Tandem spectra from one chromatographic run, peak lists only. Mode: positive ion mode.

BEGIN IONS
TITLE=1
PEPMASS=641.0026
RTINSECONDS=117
103.053 7
279.995 5
371.967 9
393.962 9
395.125 5
455.988 10
517.935 5
518.001 6
538.007 7
540.004 7
562.012 5
582.020 11
602.024 100
603.028 15
END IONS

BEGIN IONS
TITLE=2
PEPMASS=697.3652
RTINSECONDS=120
155.054 4
492.742 3
580.945 2
602.051 3
622.025 4
697.361 100
END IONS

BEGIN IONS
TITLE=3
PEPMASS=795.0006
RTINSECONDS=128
110.070 33
111.077 8
263.138 100
264.140 17
310.138 12
350.141 10
367.159 8
464.213 12
540.003 15
577.267 7
602.032 8
655.278 8
711.929 14
729.943 7
END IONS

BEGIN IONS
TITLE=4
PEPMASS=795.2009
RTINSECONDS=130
110.072 47
213.087 11
263.140 100
264.139 18
310.146 16
311.138 12
350.144 10
421.179 9
464.216 17
492.221 12
634.294 8
655.285 12
705.347 9
729.939 9
END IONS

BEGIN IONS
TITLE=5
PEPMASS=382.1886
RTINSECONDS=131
115.953 56
159.117 72
232.090 61
247.932 36
289.943 41
293.179 34
303.131 39
313.203 50
339.226 100
347.170 82
379.691 44
END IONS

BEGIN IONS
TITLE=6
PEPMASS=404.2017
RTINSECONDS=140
117.963 36
181.016 32
218.089 43
233.068 46
261.099 73
277.092 32
319.186 37
321.189 31
337.205 100
339.218 47
349.183 39
393.199 33
401.694 51
404.202 85
END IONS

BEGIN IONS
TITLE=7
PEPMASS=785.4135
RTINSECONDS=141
217.133 1
245.130 1
622.031 2
695.991 1
785.413 100
END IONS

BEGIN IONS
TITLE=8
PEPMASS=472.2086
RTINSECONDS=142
110.076 6
151.040 3
160.083 3
178.097 43
182.999 2
184.107 12
196.108 100
197.114 12
304.165 3
315.099 2
339.224 3
472.208 16
END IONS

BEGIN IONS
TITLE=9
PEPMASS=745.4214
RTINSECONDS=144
102.033 2
185.124 2
205.048 2
339.081 3
602.037 3
665.250 3
705.985 3
742.382 2
745.419 100
END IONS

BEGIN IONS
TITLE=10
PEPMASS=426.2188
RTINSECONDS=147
163.034 43
168.137 36
180.103 100
243.118 71
273.037 41
313.181 45
313.207 38
331.191 52
347.160 36
355.213 33
391.194 34
423.204 33
423.707 40
426.217 75
END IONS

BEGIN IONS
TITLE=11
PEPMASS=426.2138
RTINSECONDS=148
111.044 6
180.102 100
181.106 10
189.042 8
195.064 7
217.078 8
335.169 8
339.221 9
348.108 6
349.177 7
361.205 7
375.195 6
391.185 6
426.215 32
END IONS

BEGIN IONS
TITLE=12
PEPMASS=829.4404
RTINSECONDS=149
211.088 4
321.224 5
433.145 4
438.992 4
615.158 4
622.033 5
622.953 4
829.443 100
END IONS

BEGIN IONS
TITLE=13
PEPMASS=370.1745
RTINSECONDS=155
98.977 7
107.050 7
130.074 7
229.921 10
232.106 21
244.108 31
247.930 15
313.945 6
333.952 8
352.166 100
353.162 23
353.950 7
355.956 11
370.177 75
END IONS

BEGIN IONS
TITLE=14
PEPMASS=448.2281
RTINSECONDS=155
110.056 30
110.075 37
149.066 27
173.133 40
216.104 30
218.095 37
276.116 32
276.142 30
299.054 33
305.154 56
315.049 27
332.179 34
437.230 31
448.230 100
END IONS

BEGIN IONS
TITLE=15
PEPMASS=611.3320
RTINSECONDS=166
133.087 15
261.128 10
345.181 87
346.186 12
393.205 7
470.264 86
471.267 26
481.260 6
486.259 67
487.267 21
608.314 11
608.814 7
609.310 7
611.337 100
END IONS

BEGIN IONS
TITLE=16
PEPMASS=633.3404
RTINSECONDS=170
133.085 13
305.169 5
343.166 43
344.172 100
349.184 5
393.209 7
437.232 10
469.265 25
482.259 6
512.234 19
630.330 18
630.836 12
631.275 6
633.337 92
END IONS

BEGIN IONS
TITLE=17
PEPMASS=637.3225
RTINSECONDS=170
343.164 34
344.172 100
345.176 16
346.180 3
469.256 15
470.263 4
512.237 11
513.243 2
602.021 3
637.322 22
END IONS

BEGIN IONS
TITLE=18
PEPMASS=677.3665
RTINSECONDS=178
89.062 8
133.089 19
137.060 7
155.070 7
217.102 7
261.132 11
305.161 8
349.176 9
393.207 6
437.231 17
481.259 17
674.354 10
674.855 7
677.366 100
END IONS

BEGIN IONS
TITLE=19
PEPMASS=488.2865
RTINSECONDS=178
105.074 2
110.071 6
160.088 3
168.103 2
178.096 23
179.101 3
180.100 2
184.107 7
196.108 100
197.114 11
263.137 2
361.188 2
474.362 4
488.288 10
END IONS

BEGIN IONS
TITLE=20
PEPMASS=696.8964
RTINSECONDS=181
129.105 32
133.088 49
177.111 31
243.120 29
261.130 64
268.105 41
305.154 100
349.183 97
359.093 29
393.215 46
437.211 33
481.263 96
525.284 86
569.329 34
END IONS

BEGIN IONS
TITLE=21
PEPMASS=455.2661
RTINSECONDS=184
135.094 8
151.086 7
162.089 8
163.085 6
165.099 6
255.131 7
271.140 10
272.145 9
288.170 24
289.187 6
330.181 100
331.181 24
377.097 6
455.271 8
END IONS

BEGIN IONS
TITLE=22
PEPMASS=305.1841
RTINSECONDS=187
110.093 4
120.079 11
121.087 5
134.091 4
135.104 4
136.071 3
138.091 23
150.091 4
162.088 3
180.102 100
181.107 12
END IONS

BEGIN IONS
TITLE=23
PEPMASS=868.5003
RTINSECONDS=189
111.104 1
133.061 1
155.086 1
199.106 1
453.923 1
622.035 2
834.292 1
868.502 100
END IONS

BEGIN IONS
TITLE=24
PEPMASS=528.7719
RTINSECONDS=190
110.099 8
114.091 11
127.040 8
161.134 25
162.137 9
255.215 13
329.084 10
416.349 33
457.207 16
457.710 9
519.765 18
520.268 13
527.226 19
528.772 100
END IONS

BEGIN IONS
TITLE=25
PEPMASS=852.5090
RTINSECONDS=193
850.483 1
852.509 100
END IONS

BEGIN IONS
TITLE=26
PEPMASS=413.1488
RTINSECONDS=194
107.048 16
131.975 4
144.079 4
228.040 11
229.048 5
248.109 7
252.099 4
261.103 17
262.114 5
339.229 6
367.143 88
368.145 17
369.148 11
413.152 100
END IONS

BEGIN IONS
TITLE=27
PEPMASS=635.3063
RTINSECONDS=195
107.048 4
110.064 8
120.079 10
122.100 4
136.074 4
207.062 4
236.105 8
343.127 27
344.133 8
510.221 100
511.227 40
512.242 5
633.219 4
635.305 27
END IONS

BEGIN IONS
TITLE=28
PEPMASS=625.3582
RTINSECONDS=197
344.173 3
393.971 4
413.977 3
455.987 3
468.249 6
469.254 2
475.993 4
477.991 6
540.007 15
541.011 4
558.016 5
593.336 3
622.030 100
623.033 32
END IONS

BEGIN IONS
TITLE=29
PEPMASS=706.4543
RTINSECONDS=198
99.043 4
213.096 3
229.119 5
255.111 4
260.130 4
499.482 3
500.228 4
533.018 3
602.019 4
706.453 100
END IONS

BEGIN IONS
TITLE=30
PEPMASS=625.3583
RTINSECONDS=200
344.172 7
393.970 3
455.987 3
468.248 17
469.252 5
475.993 4
477.989 6
540.006 13
541.011 3
558.019 5
593.333 10
594.336 4
622.029 100
623.033 30
END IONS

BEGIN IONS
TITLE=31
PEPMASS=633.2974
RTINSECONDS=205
126.089 9
339.137 10
345.181 12
383.120 37
399.098 9
401.141 76
402.143 16
430.331 17
470.264 16
508.211 100
509.215 28
595.361 12
622.037 16
633.301 40
END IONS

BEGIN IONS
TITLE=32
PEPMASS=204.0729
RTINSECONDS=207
139.055 51
152.059 31
155.047 19
167.072 100
168.060 35
175.015 23
176.036 22
177.025 18
177.057 17
187.028 20
189.015 44
194.059 51
195.064 23
200.024 32
END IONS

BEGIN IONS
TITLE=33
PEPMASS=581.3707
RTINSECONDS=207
139.036 4
150.090 4
152.105 4
180.099 4
223.100 5
273.108 4
317.150 4
330.198 5
331.201 46
332.205 14
456.284 100
457.289 44
458.294 7
581.367 49
END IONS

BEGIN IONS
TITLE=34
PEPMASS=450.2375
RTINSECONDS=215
128.070 21
156.103 4
161.134 5
251.116 3
255.210 7
273.219 6
274.225 3
310.130 4
325.154 53
326.159 11
430.332 100
431.335 41
432.337 7
450.240 3
END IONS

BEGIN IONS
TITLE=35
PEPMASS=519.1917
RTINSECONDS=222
107.052 5
123.046 3
242.119 3
354.149 4
367.149 8
368.150 3
393.134 3
398.337 3
400.153 5
413.145 5
473.186 25
474.190 9
475.198 4
519.191 100
END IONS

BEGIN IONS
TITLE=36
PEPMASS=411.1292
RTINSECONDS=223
168.087 5
211.105 6
237.053 5
271.146 8
285.163 7
286.166 18
313.205 5
337.213 5
339.215 6
365.128 100
366.134 32
383.134 25
384.141 10
408.208 5
END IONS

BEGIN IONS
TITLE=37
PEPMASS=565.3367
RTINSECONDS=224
255.148 13
287.178 7
299.174 12
300.181 17
315.170 100
316.173 20
394.208 10
412.258 8
422.241 97
423.251 51
424.256 22
440.254 7
441.264 12
547.324 15
END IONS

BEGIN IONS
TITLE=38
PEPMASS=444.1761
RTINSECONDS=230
121.063 5
135.116 6
156.101 7
161.098 7
161.134 18
163.040 5
271.206 48
273.220 9
291.072 6
309.088 11
381.283 13
428.317 100
429.323 22
430.324 7
END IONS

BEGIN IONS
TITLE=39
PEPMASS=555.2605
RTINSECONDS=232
165.096 4
180.104 8
197.105 4
225.041 4
297.127 3
374.192 4
375.182 3
482.238 6
496.243 6
511.278 9
526.233 4
537.248 5
553.242 5
555.259 100
END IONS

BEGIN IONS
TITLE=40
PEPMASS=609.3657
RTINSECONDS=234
123.080 5
168.106 6
180.102 48
181.102 7
303.169 10
358.188 6
359.196 70
360.202 21
466.209 6
484.281 100
485.232 6
485.281 34
486.289 7
609.366 46
END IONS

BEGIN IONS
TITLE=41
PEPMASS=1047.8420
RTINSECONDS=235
126.055 24
138.054 23
144.064 22
161.090 18
167.036 16
186.076 42
189.086 41
197.044 14
201.085 14
204.088 50
217.084 43
274.092 100
288.119 21
292.103 38
END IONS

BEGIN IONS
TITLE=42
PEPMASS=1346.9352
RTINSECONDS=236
126.053 16
138.056 11
144.065 20
167.034 14
186.076 35
197.043 10
204.087 57
205.088 10
217.082 16
274.092 100
275.095 14
288.119 10
292.105 35
366.139 8
END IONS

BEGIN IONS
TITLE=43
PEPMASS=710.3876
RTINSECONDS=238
263.037 5
293.129 21
343.168 6
345.177 5
455.144 4
460.220 8
461.230 9
511.267 8
520.210 4
583.350 5
585.305 40
586.313 21
708.364 11
710.393 100
END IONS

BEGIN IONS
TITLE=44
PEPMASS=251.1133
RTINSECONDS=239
134.046 38
135.050 5
140.027 2
152.057 4
165.022 17
167.026 4
182.049 100
183.052 7
184.045 4
194.048 6
END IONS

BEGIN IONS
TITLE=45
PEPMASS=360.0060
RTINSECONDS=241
111.066 3
202.217 18
203.214 8
285.134 4
319.198 5
325.034 4
339.221 8
358.365 100
END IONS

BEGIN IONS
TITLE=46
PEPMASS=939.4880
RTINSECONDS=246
260.164 9
271.202 8
300.181 14
315.176 11
425.263 26
426.267 8
430.332 8
448.262 11
549.344 72
550.353 33
571.328 100
572.333 55
573.340 8
614.280 8
END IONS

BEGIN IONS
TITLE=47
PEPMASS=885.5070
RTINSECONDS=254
180.104 14
279.124 5
343.161 22
466.226 6
468.249 19
469.251 12
582.317 4
593.332 30
594.343 11
760.432 24
761.440 12
762.442 4
883.495 8
885.514 100
END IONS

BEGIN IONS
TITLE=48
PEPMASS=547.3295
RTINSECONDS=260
141.104 10
255.151 71
255.181 16
256.157 13
299.176 33
300.180 60
301.189 12
422.242 100
423.246 41
424.257 10
425.262 11
426.280 11
545.342 13
547.329 33
END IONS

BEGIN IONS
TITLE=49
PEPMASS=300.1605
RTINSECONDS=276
115.055 8
131.047 15
141.070 68
147.038 6
151.110 10
168.058 8
169.065 100
170.069 10
187.073 16
197.062 28
198.059 13
208.065 6
215.073 16
243.146 7
END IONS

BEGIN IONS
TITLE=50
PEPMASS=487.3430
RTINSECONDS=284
121.065 4
161.097 3
161.132 5
165.091 4
178.122 5
255.210 24
273.221 40
383.294 27
401.304 4
412.320 29
428.315 4
430.331 100
431.335 4
472.341 16
END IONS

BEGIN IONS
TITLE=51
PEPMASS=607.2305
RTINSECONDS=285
180.101 5
184.070 3
187.092 4
203.180 3
285.186 4
300.152 4
303.196 6
315.047 100
316.055 27
317.147 8
343.158 3
480.126 4
481.241 4
484.244 15
END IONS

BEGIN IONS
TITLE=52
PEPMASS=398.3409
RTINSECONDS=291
98.097 1
398.341 100
END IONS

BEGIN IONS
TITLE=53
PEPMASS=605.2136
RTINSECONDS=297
126.092 3
315.052 16
316.050 3
406.093 6
462.114 2
479.120 5
480.129 100
481.132 30
482.132 6
605.213 5
END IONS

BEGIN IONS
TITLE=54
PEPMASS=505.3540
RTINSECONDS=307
180.103 4
203.114 2
241.168 6
255.127 2
255.186 61
256.193 100
257.198 13
362.147 2
380.268 14
381.275 23
382.284 7
503.338 4
505.351 16
END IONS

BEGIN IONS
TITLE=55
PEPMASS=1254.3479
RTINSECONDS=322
129.102 22
155.070 35
187.107 100
191.090 8
209.089 15
242.181 7
298.140 30
316.152 17
317.146 6
428.247 9
499.285 10
541.289 8
1192.308 7
1254.346 38
END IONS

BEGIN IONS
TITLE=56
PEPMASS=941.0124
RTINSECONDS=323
129.102 12
181.097 3
187.108 100
188.111 10
209.091 11
242.185 4
298.137 7
300.157 2
316.149 6
499.287 4
500.288 2
646.353 3
720.356 4
849.403 2
END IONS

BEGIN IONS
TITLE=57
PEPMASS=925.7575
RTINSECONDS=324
86.099 7
129.103 17
187.108 100
188.109 9
205.122 6
209.089 8
298.136 11
465.164 6
472.303 10
473.317 9
499.290 8
706.343 6
922.011 8
923.000 6
END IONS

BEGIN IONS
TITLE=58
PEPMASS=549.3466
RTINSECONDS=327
134.097 13
180.101 100
181.107 6
255.153 5
257.164 36
273.223 8
300.180 8
301.187 5
385.278 8
386.283 5
486.355 9
487.370 5
528.364 5
547.385 5
END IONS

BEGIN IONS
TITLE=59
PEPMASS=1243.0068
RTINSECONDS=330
129.103 11
155.069 41
173.082 18
187.107 100
205.106 7
209.094 17
213.107 13
316.148 20
499.292 11
649.286 9
650.274 12
651.283 43
652.299 7
1243.018 17
END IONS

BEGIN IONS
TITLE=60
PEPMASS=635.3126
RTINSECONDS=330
180.102 15
242.068 11
254.070 11
331.136 56
349.143 80
350.144 37
361.142 9
367.153 100
368.155 14
385.138 21
456.215 25
510.226 43
511.241 13
635.311 31
END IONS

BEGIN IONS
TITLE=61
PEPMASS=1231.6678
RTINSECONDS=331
155.068 11
173.079 14
180.102 8
199.094 10
205.107 8
275.108 8
349.144 10
367.161 14
456.214 20
510.226 62
511.234 8
635.311 100
636.316 49
1231.666 53
END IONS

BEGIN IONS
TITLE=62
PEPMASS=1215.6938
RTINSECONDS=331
155.070 21
180.101 10
191.094 6
202.080 8
315.167 55
327.165 16
328.165 8
597.346 5
617.319 7
619.345 100
620.280 4
620.350 31
635.322 4
651.265 7
END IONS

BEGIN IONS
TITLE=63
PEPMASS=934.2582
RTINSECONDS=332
129.102 11
187.107 100
188.110 7
209.091 12
242.185 5
298.140 5
300.157 2
316.151 6
428.249 3
481.277 4
499.286 6
612.372 4
720.348 3
849.390 2
END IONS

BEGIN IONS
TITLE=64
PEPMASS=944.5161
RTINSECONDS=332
84.082 4
129.103 22
155.070 6
181.098 5
187.105 9
200.139 4
201.123 100
202.127 15
209.091 5
242.182 5
312.155 6
330.168 5
428.242 6
499.292 7
END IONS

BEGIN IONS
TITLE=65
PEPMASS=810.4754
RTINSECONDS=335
137.133 6
155.073 9
180.106 7
184.074 8
196.096 38
203.183 6
205.195 10
343.160 6
354.117 100
355.122 18
372.130 32
373.130 6
439.359 8
810.481 36
END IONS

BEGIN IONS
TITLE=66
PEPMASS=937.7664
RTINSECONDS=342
110.067 5
129.103 18
136.074 5
141.056 4
189.167 4
195.111 6
201.122 100
202.123 12
209.094 10
228.130 4
330.166 7
428.247 5
481.277 5
720.359 6
END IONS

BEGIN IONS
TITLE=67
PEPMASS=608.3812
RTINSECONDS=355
100.087 11
157.095 10
171.124 31
188.113 7
199.119 26
217.131 15
273.144 56
274.145 9
286.151 100
287.151 15
299.138 7
335.123 58
336.129 13
337.120 7
END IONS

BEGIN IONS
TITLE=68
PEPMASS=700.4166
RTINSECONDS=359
184.080 2
225.109 2
295.147 2
308.124 100
309.130 23
310.127 4
413.246 2
415.278 16
432.249 3
END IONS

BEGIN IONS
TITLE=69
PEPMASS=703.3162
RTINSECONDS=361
184.075 14
269.131 7
308.126 36
309.128 17
310.129 10
341.151 6
383.203 7
400.143 9
415.282 8
416.294 6
566.280 18
567.300 32
568.289 12
703.312 100
END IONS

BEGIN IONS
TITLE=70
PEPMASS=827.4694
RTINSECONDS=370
299.257 11
437.192 100
438.196 25
439.199 4
END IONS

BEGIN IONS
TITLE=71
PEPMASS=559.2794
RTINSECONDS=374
112.077 49
166.087 27
192.101 54
201.054 79
251.178 19
286.139 20
298.144 68
326.138 59
361.105 45
362.107 22
389.102 20
446.199 33
474.187 100
475.190 26
END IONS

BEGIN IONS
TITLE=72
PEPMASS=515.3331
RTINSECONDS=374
104.106 8
165.089 7
181.081 6
184.074 97
195.101 5
217.080 6
293.128 7
351.244 8
465.251 5
497.328 19
498.315 9
512.333 6
513.342 13
515.333 100
END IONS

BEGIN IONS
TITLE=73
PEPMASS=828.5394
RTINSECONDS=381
198.048 3
216.064 7
268.263 6
299.256 100
300.260 14
371.256 2
379.221 4
422.268 18
423.268 4
437.195 5
440.275 43
441.209 2
441.277 8
END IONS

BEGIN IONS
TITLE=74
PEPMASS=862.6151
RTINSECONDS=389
155.009 4
155.077 4
177.157 4
268.265 10
299.214 4
299.257 100
300.265 18
379.216 7
422.263 22
437.188 6
438.191 4
440.275 48
441.277 8
442.278 4
END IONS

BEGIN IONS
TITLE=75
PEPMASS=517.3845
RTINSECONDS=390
104.109 3
125.000 2
184.074 13
228.982 2
311.259 2
429.233 5
447.251 2
457.225 5
487.330 3
487.373 26
488.383 5
515.325 4
515.367 8
517.384 100
END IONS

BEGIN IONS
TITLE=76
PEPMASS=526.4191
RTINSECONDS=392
84.083 9
114.093 23
130.086 49
147.118 6
217.158 6
256.260 8
322.312 66
323.311 10
324.319 6
349.321 8
367.330 16
385.339 100
386.346 19
526.419 47
END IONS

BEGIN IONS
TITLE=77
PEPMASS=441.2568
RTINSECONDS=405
95.086 4
98.984 41
133.100 6
155.011 100
173.018 8
175.117 5
217.197 6
229.048 6
261.189 7
357.278 14
358.280 6
411.194 6
413.195 4
429.184 6
END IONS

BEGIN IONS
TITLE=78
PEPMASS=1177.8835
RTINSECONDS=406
339.267 6
357.278 100
358.281 25
359.284 3
375.288 17
376.292 4
767.581 2
785.591 10
786.594 5
END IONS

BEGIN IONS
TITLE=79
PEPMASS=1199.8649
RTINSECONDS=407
415.281 100
416.284 26
417.287 3
433.293 4
807.573 11
808.576 5
END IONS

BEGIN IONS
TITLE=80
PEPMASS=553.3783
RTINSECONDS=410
126.094 2
136.111 21
137.114 2
165.088 3
180.101 100
181.104 13
259.179 7
260.187 3
300.183 2
301.182 2
357.273 4
426.272 5
449.260 2
551.351 3
END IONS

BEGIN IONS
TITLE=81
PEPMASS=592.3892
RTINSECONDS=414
104.106 4
115.087 4
157.099 7
158.082 6
182.094 9
184.071 5
199.118 17
200.104 7
217.129 100
218.133 9
261.098 8
288.122 10
320.140 10
592.389 44
END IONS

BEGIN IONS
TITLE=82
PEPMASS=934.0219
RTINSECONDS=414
104.108 22
171.112 6
343.143 4
371.138 15
456.227 6
483.247 49
484.225 20
485.227 8
520.338 4
542.320 100
543.323 25
544.328 5
597.305 11
737.370 4
END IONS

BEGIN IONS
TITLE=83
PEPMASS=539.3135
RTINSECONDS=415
104.107 42
123.116 3
146.982 17
184.072 11
240.098 3
319.191 4
337.200 7
337.274 19
439.220 3
473.198 8
483.248 100
484.252 6
502.328 10
503.333 3
END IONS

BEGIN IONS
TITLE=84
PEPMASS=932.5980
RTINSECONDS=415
104.109 21
274.090 6
343.146 5
371.138 29
372.140 6
456.225 7
483.247 51
484.225 29
485.225 7
520.338 6
542.321 100
543.328 21
544.330 5
597.303 13
END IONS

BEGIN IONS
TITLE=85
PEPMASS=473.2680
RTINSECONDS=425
165.092 16
172.953 12
190.963 10
195.002 16
210.965 13
228.978 19
290.934 16
308.945 35
313.273 71
364.969 13
415.222 18
431.186 13
433.233 100
449.196 47
END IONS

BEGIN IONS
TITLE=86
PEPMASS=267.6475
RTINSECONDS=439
104.109 27
112.991 18
118.919 24
125.000 18
136.930 37
154.941 25
162.947 20
172.951 25
180.959 20
184.073 100
190.962 23
198.967 19
216.980 26
228.976 23
END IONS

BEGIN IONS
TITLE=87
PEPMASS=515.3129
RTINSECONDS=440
104.107 47
146.981 20
181.026 3
184.074 11
198.967 4
216.980 3
240.100 5
313.274 30
334.964 3
415.220 3
449.196 5
459.247 100
460.250 5
478.327 10
END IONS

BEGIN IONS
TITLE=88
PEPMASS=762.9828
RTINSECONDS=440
104.107 100
105.112 5
184.072 38
240.097 6
313.275 12
459.244 28
460.252 7
475.209 4
478.326 22
479.335 9
496.340 19
515.313 4
515.823 6
518.323 25
END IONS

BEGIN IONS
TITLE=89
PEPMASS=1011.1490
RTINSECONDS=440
104.107 59
105.108 3
155.069 5
184.072 7
459.249 43
460.248 8
478.332 2
479.334 3
496.338 21
497.341 7
510.359 4
518.320 100
519.324 17
926.522 4
END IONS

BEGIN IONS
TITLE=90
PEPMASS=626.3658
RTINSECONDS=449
292.303 3
414.976 3
415.976 3
416.965 2
475.989 2
478.990 3
540.001 2
541.009 12
542.011 5
559.013 3
560.023 2
622.025 3
623.031 100
624.033 29
END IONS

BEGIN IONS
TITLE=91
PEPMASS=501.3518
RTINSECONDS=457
165.051 3
165.097 5
188.132 3
227.174 4
313.201 3
325.176 4
337.270 24
338.271 11
339.280 3
415.331 4
459.238 4
499.257 3
499.371 31
501.355 100
END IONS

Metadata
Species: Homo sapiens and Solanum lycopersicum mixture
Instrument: maXis
Preparation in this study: Extraction in 70/30 MeOH/water, Oasis HLB SPE, resuspension with amitriptyline internal standard. UHPLC on Kinetex C18 or C18 polar columns, Maxis II qTOF, positive mode, triplicate injections.
Material: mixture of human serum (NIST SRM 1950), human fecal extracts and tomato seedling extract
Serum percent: 25
Extract: 70/30 methanol/water, SPE Oasis HLB
Study: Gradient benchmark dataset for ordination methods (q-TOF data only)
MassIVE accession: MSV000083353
